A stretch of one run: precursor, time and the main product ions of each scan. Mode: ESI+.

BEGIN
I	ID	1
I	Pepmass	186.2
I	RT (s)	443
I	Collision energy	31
m/z | Intensität
170.0 | 100
169.0 | 90
167.1 | 42
168.2 | 29
110.2 | 25
123.2 | 22
142.9 | 20
151.0 | 14
120.0 | 13
139.1 | 10
104.0 | 10
95.1 | 9
157.1 | 9
77.1 | 7
111.2 | 4
END

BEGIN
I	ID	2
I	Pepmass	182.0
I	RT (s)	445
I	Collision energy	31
m/z | Intensität
134.2 | 100
133.1 | 47
135.1 | 43
164.0 | 29
163.2 | 14
154.2 | 6
136.2 | 6
END

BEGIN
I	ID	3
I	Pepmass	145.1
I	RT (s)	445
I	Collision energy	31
m/z | Intensität
127.1 | 100
85.1 | 33
99.2 | 28
102.0 | 7
126.3 | 7
END

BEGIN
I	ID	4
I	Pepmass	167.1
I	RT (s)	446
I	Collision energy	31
m/z | Intensität
120.1 | 100
149.1 | 84
121.1 | 77
139.1 | 40
150.2 | 27
123.1 | 19
148.1 | 19
107.2 | 18
138.1 | 14
135.0 | 13
125.2 | 12
105.2 | 10
109.2 | 9
122.2 | 9
124.1 | 8
131.2 | 7
140.1 | 7
111.2 | 6
END

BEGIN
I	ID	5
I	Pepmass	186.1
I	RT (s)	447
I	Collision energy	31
m/z | Intensität
170.0 | 100
169.1 | 55
167.1 | 51
168.3 | 31
110.1 | 28
143.0 | 17
123.1 | 15
120.1 | 13
104.1 | 11
139.1 | 10
157.1 | 9
95.1 | 9
151.1 | 8
77.0 | 8
140.1 | 5
149.1 | 4
END

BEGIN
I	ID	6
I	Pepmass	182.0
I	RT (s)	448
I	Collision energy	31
m/z | Intensität
134.1 | 100
133.2 | 47
135.1 | 43
164.0 | 17
163.3 | 16
136.1 | 5
154.2 | 5
END

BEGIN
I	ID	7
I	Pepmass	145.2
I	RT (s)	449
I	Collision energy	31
m/z | Intensität
127.1 | 100
85.1 | 34
99.1 | 25
102.0 | 5
END

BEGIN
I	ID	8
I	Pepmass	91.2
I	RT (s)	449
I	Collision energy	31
m/z | Intensität
73.1 | 100
END

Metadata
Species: Rattus norvegicus
Mass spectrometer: Thermo Q Exactive Orbitrap
Run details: method: positive mode, reversed phase C18-PFP; material: brain tissue; chromatography: Reversed phase; ACE Excel 2 C18-PFP (100 x 2.1mm, 2um)
Dataset: Cocaine administration and withdrawal
